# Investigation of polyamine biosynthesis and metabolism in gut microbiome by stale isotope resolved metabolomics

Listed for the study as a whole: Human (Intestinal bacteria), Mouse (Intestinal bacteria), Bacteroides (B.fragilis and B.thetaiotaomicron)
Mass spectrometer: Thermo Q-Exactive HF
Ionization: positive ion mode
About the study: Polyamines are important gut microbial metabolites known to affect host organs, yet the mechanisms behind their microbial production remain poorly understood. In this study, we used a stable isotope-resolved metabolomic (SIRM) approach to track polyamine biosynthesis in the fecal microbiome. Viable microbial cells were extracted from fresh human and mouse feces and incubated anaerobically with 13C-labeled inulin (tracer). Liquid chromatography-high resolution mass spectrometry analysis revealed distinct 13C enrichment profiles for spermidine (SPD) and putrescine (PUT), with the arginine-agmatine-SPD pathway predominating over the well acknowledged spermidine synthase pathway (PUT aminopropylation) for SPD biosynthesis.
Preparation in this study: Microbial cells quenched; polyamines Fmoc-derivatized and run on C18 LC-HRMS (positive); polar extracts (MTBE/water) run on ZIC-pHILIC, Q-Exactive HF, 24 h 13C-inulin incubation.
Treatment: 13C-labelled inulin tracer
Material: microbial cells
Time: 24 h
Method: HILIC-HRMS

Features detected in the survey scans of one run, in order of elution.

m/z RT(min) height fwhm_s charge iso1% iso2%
104.0709 9.29 6.4e6 2 - - -
134.0632 9.31 3.2e6 2 - - -
102.1280 9.36 1.0e8 5 - - -
104.0709 9.36 7.5e6 5 - - -
74.0607 9.36 3.4e6 4 - - -
101.0601 9.36 4.7e6 8 - - -
148.0603 9.37 1.6e8 9 - - -
152.0737 9.37 1.9e7 8 1 15 1
150.0670 9.37 1.8e7 6 - - -
158.1538 9.37 6.5e6 12 1 11 -
279.1588 9.37 6.4e6 110 1 19 -
149.0232 9.37 5.1e6 7 1 9 -
151.0703 9.37 3.9e6 9 - - -
244.1653 9.37 3.9e6 11 1 13 -
134.0632 9.37 3.2e6 3 - - -
275.2578 9.37 3.0e6 17 1 17 -
102.1280 9.42 7.7e7 2 - - -
156.0766 9.43 4.0e6 26 - - -
102.1280 9.47 1.1e8 3 - - -
104.0709 9.47 1.4e7 6 - - -
101.0601 9.47 7.9e6 4 - - -
74.0607 9.47 4.5e6 6 1 3 -
80.0500 9.47 3.5e6 4 - - -
90.0554 9.47 3.5e6 10 - - -
100.0761 9.47 3.5e6 5 - - -
101.0601 9.50 5.0e6 3 - - -
260.9995 9.53 4.3e6 15 1 9 9
102.1280 9.54 1.2e8 4 - - -
118.0864 9.54 7.9e7 11 1 6 -
104.0709 9.54 1.4e7 2 1 5 1
101.0601 9.54 9.3e6 8 1 6 -
190.0709 9.54 6.2e6 10 1 20 -
100.0761 9.54 5.0e6 2 1 6 -
74.0607 9.54 4.5e6 2 - - -
106.0501 9.54 3.4e6 4 - - -
80.0500 9.54 3.2e6 4 1 6 -
74.0971 9.54 2.8e6 9 - - -
102.1281 9.58 6.8e7 4 - - -
192.0775 9.58 1.0e7 10 1 7 -
104.0709 9.58 6.7e6 2 - - -
100.0761 9.58 3.3e6 5 - - -
273.0028 9.59 9.3e6 16 1 6 12
152.0737 9.61 1.4e7 14 - - -
150.0670 9.61 1.3e7 13 - - -
104.0709 9.61 3.8e6 2 - - -
175.0712 9.64 7.5e6 10 1 8 1
134.0447 9.64 7.0e6 5 - - -
134.0633 9.64 4.2e6 4 - - -
137.0548 9.68 7.2e6 6 - - -
102.1280 9.69 8.5e7 5 1 7 -
106.0501 9.69 9.0e6 11 1 4 1
76.0399 9.69 4.8e6 4 - - -
84.0449 9.69 4.4e6 2 1 6 12
74.0607 9.69 3.6e6 8 - - -
134.0447 9.69 1.0e7 2 - - -
150.0670 9.70 2.5e7 7 - - -
134.0632 9.70 3.7e6 4 - - -
134.0447 9.73 1.2e7 2 - - -
137.0547 9.73 1.0e7 3 - - -
148.0603 9.73 2.2e8 10 1 6 -
130.0499 9.73 4.3e7 12 1 6 11
152.0736 9.73 2.7e7 9 1 17 1
151.0703 9.73 5.4e6 13 - - -
134.0632 9.73 4.6e6 1 1 16 -
102.0553 9.73 2.9e6 4 - - -
84.0449 9.73 2.8e6 3 - - -
76.0399 9.74 3.1e6 5 - - -
148.0603 9.77 1.9e8 3 - - -
150.0669 9.77 2.1e7 3 - - -
194.0480 9.77 1.6e7 9 1 6 4
137.0547 9.77 1.2e7 3 1 6 -
102.1280 9.78 7.3e7 4 - - -
76.0399 9.78 4.7e6 2 1 4 -
84.0449 9.78 3.1e6 2 - - -
102.1280 9.84 7.4e7 2 - - -
80.0500 9.84 3.2e6 3 - - -
102.1280 9.88 1.0e8 1 1 0 -
176.1029 9.88 4.0e7 13 1 7 1
159.0763 9.88 1.2e7 5 - - -
184.0732 9.88 8.9e6 14 1 5 -
103.1313 9.88 6.4e6 5 1 3 -
246.1558 9.88 6.2e6 14 1 11 -
74.0607 9.88 4.6e6 6 1 4 -
74.0971 9.88 3.0e6 5 1 5 -
159.0763 9.93 1.3e7 8 1 7 -
137.0548 9.98 2.1e7 16 - - -
260.9995 9.98 2.8e6 15 - - -
134.0448 9.98 2.7e7 16 1 6 16
218.1497 9.98 6.1e6 15 - - -
181.0720 9.98 4.9e6 13 1 4 -
102.1281 10.00 5.6e7 3 - - -
178.0619 10.00 4.8e6 14 - - -
258.9839 10.01 3.4e6 16 - - -
80.0501 10.07 3.4e6 7 - - -
102.1281 10.08 7.9e7 3 - - -
74.0607 10.08 4.4e6 7 - - -
102.1281 10.12 6.5e7 4 - - -
80.0501 10.14 2.8e6 5 - - -
360.1495 10.20 3.0e6 12 1 13 3
102.1280 10.22 7.7e7 4 - - -
80.0500 10.22 3.4e6 2 - - -
74.0607 10.25 4.6e6 27 - - -
74.0971 10.25 2.8e6 4 1 5 -
192.0323 10.25 6.0e7 16 1 7 4
146.0269 10.29 9.9e6 15 1 5 5
102.1280 10.30 4.0e7 3 - - -
102.1280 10.39 3.5e7 4 - - -
241.0308 10.41 5.6e7 14 1 6 9
80.0501 10.47 3.0e6 6 - - -
102.1281 10.48 6.0e7 5 - - -
233.1130 10.48 3.7e6 11 1 16 -
168.0290 10.52 1.0e7 4 - - -
277.1392 10.54 4.2e6 12 - - -
102.1281 10.59 3.0e7 3 - - -
168.0291 10.69 1.1e7 10 1 8 -
102.1281 10.70 3.7e7 5 1 0 -
102.1281 10.72 3.2e7 4 - - -
168.0291 10.81 7.1e6 11 - - -
102.1281 10.82 4.1e7 6 - - -
102.1281 10.97 3.9e7 7 - - -
212.1391 10.97 3.3e6 13 - - -
246.1810 10.99 3.7e6 11 1 20 -
102.1281 11.03 3.2e7 6 - - -
102.1281 11.13 3.2e7 6 - - -
102.1281 11.24 3.4e7 7 - - -
233.9557 11.29 4.1e6 13 1 3 1
102.1281 11.37 3.3e7 6 - - -
145.1335 11.40 5.6e6 14 1 17 -
147.1401 11.40 5.1e6 14 1 5 1
102.1281 11.44 3.6e7 5 - - -
74.0607 11.53 2.8e6 4 - - -
201.9838 11.54 4.3e6 11 1 3 9
102.1281 11.63 2.8e7 5 - - -
102.1281 11.67 3.0e7 6 - - -
102.1281 11.73 3.0e7 5 - - -
102.1281 11.83 3.4e7 10 - - -
277.1029 11.90 9.5e6 15 1 11 3
321.1200 11.90 6.1e6 15 1 12 6
319.1134 11.90 4.2e6 15 1 22 -
400.0298 11.90 2.9e6 12 1 11 12
131.1179 11.97 4.1e6 14 - - -
102.1281 11.98 2.8e7 4 - - -
104.1073 12.12 8.0e6 2 - - -
102.1281 12.15 2.1e7 7 - - -
104.1073 12.15 1.1e7 2 - - -
74.0607 12.27 3.3e6 7 - - -
102.1281 12.30 2.1e7 2 - - -
104.1073 12.30 1.6e7 3 1 0 -
74.0607 12.36 2.9e6 4 - - -
102.1281 12.40 2.6e7 6 - - -
74.0607 12.42 3.4e6 5 - - -
102.1281 12.66 2.3e7 2 - - -
102.1281 12.69 2.2e7 4 - - -
102.1281 12.75 2.0e7 3 - - -
102.1281 12.78 2.6e7 7 - - -
102.1281 13.00 2.0e7 5 - - -
102.1281 13.10 2.6e7 3 - - -
80.0501 13.10 3.3e6 2 1 5 -
74.0971 13.10 3.0e6 2 1 5 -
102.1281 13.21 1.9e7 6 - - -
102.1281 13.34 2.7e7 4 - - -
254.1608 13.34 2.5e7 22 - - -
74.0607 13.34 3.6e6 9 - - -
215.6547 13.34 3.0e6 15 2 25 -
74.0971 13.34 2.8e6 11 - - -
255.1640 13.39 2.8e6 21 - - -
102.1281 13.40 2.5e7 7 - - -
74.0607 13.41 3.3e6 3 - - -
102.1281 13.50 2.9e7 7 - - -
189.1596 13.50 4.1e6 14 - - -
74.0971 13.50 2.8e6 6 - - -
80.0501 13.54 2.8e6 6 - - -
102.1281 13.69 2.6e7 7 - - -
74.0607 13.72 3.6e6 4 - - -
116.0708 13.75 4.4e6 5 - - -
116.0707 13.82 5.3e6 3 - - -
133.0971 13.86 1.7e7 17 1 4 1
246.1810 13.86 6.8e6 13 1 20 -
116.0707 13.86 5.9e6 5 1 5 2
248.1877 13.87 4.6e6 13 - - -
116.0708 13.94 4.7e6 6 - - -
102.1281 13.97 2.9e7 10 - - -
80.0501 13.97 3.0e6 14 - - -
74.0971 13.97 3.0e6 4 - - -
102.1280 14.09 1.7e7 5 - - -
102.1280 14.13 2.1e7 3 - - -
102.1281 14.24 2.1e7 5 - - -
102.1280 14.31 1.9e7 7 - - -
74.0607 14.32 3.1e6 9 - - -
102.1280 14.40 2.3e7 5 - - -
102.1280 14.48 2.7e7 3 - - -
74.0971 14.48 2.9e6 9 - - -
80.0501 14.48 2.8e6 12 - - -
102.1280 14.56 2.1e7 5 - - -
102.1281 14.71 2.2e7 5 - - -
84.0813 14.85 1.1e7 2 - - -
102.1281 14.85 1.3e7 2 - - -
128.0706 14.87 7.3e6 4 - - -
102.1280 14.88 2.3e7 5 - - -
84.0813 14.88 1.9e7 2 - - -
